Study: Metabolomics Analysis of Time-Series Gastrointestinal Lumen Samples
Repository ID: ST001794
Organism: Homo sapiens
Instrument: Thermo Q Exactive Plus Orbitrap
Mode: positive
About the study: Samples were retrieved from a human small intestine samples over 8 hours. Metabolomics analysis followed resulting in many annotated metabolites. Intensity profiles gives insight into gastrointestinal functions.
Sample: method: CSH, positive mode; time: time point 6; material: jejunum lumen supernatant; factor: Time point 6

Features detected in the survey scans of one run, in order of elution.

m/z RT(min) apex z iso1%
499.4076 1.44 4.2e5 - -
599.4424 1.44 3.7e5 - -
796.9763 1.44 3.1e5 2 105
1029.6318 1.44 2.7e5 - -
1044.6448 1.44 2.5e5 2 136
124.5843 1.44 1.9e5 - -
124.5870 1.44 1.2e5 - -
791.9601 1.44 1.0e5 - -
216.0800 1.44 1.0e5 - -
781.9605 1.44 9.8e4 - -
1047.6533 1.45 3.3e5 - -
129.5783 1.45 2.7e5 - -
794.9701 1.45 2.5e5 2 95
304.1796 1.45 2.5e5 - -
830.9705 1.45 1.1e5 - -
799.9842 1.45 4.0e5 2 83
535.3009 1.45 3.2e5 - -
197.1683 1.45 1.3e5 - -
544.2930 1.46 1.1e5 - -
654.2993 1.47 2.3e5 - -
544.3402 1.48 2.7e5 - -
648.2814 1.48 1.4e5 - -
135.1020 1.49 5.5e5 - -
716.2688 1.49 1.1e5 - -
510.2767 1.49 2.7e5 1 35
146.9809 1.49 1.3e5 - -
198.1774 1.50 2.3e5 - -
476.2761 1.50 1.6e5 - -
435.2729 1.50 1.0e5 - -
302.3065 1.50 8.7e4 - -
149.0238 1.51 1.7e5 - -
318.2651 1.51 1.0e5 - -
196.1791 1.52 1.3e5 - -
273.2071 1.52 1.1e5 - -
214.1163 1.52 1.2e5 - -
214.1127 1.52 1.1e5 - -
196.1204 1.52 8.3e4 - -
135.1020 1.53 5.3e5 - -
152.9477 1.53 1.2e5 - -
198.1967 1.53 1.2e5 - -
214.1199 1.53 8.1e4 - -
167.1549 1.54 1.4e5 - -
346.8820 1.54 1.1e5 - -
158.0353 1.54 8.5e4 - -
583.3262 1.55 1.1e5 - -
424.8982 1.55 9.9e4 - -
196.1810 1.55 1.6e5 - -
196.2196 1.55 9.3e4 - -
352.2470 1.56 2.0e5 - -
170.1180 1.56 1.2e5 - -
601.3369 1.56 1.2e5 - -
210.0590 1.56 9.3e4 - -
246.2439 1.56 8.5e4 - -
142.0043 1.57 2.6e5 - -
138.1282 1.57 1.2e5 - -
197.1682 1.57 1.1e5 - -
214.0303 1.58 4.2e5 - -
332.3323 1.58 3.6e5 1 29
742.2841 1.58 9.5e4 - -
196.1619 1.59 1.2e5 - -
612.3270 1.60 4.5e5 1 32
560.3128 1.60 2.0e5 - -
380.2599 1.60 1.5e5 - -
602.2977 1.60 1.4e5 1 19
606.3102 1.60 1.4e5 - -
680.3148 1.60 1.4e5 - -
678.4809 1.60 1.2e5 - -
522.1361 1.60 1.1e5 - -
164.1369 1.60 1.0e5 - -
130.5868 1.61 4.7e5 - -
130.5899 1.61 3.2e5 - -
634.4543 1.61 2.4e5 1 18
522.5746 1.61 1.5e5 - -
130.8376 1.61 1.3e5 - -
240.1813 1.61 1.0e5 - -
130.8406 1.61 9.7e4 - -
674.2975 1.61 9.0e4 - -
411.3233 1.62 1.1e5 - -
347.1997 1.62 8.9e4 - -
400.3443 1.62 1.7e5 - -
530.4073 1.63 3.4e5 1 22
121.0652 1.63 2.6e5 - -
463.3045 1.63 2.2e5 - -
183.1023 1.63 2.1e5 - -
470.3854 1.63 1.6e5 - -
213.2285 1.63 1.1e5 - -
471.3896 1.63 9.3e4 - -
454.3908 1.64 3.2e5 1 15
441.3217 1.64 3.1e5 - -
271.1552 1.64 2.7e5 - -
426.3592 1.64 2.7e5 1 31
384.3122 1.64 1.9e5 1 24
165.0917 1.64 1.6e5 - -
528.4276 1.64 1.6e5 - -
241.2282 1.64 1.1e5 - -
198.1945 1.64 1.1e5 - -
524.2739 1.64 9.2e4 - -
391.2259 1.65 3.1e5 1 27
498.4172 1.65 2.7e5 1 31
437.2225 1.65 1.3e5 - -
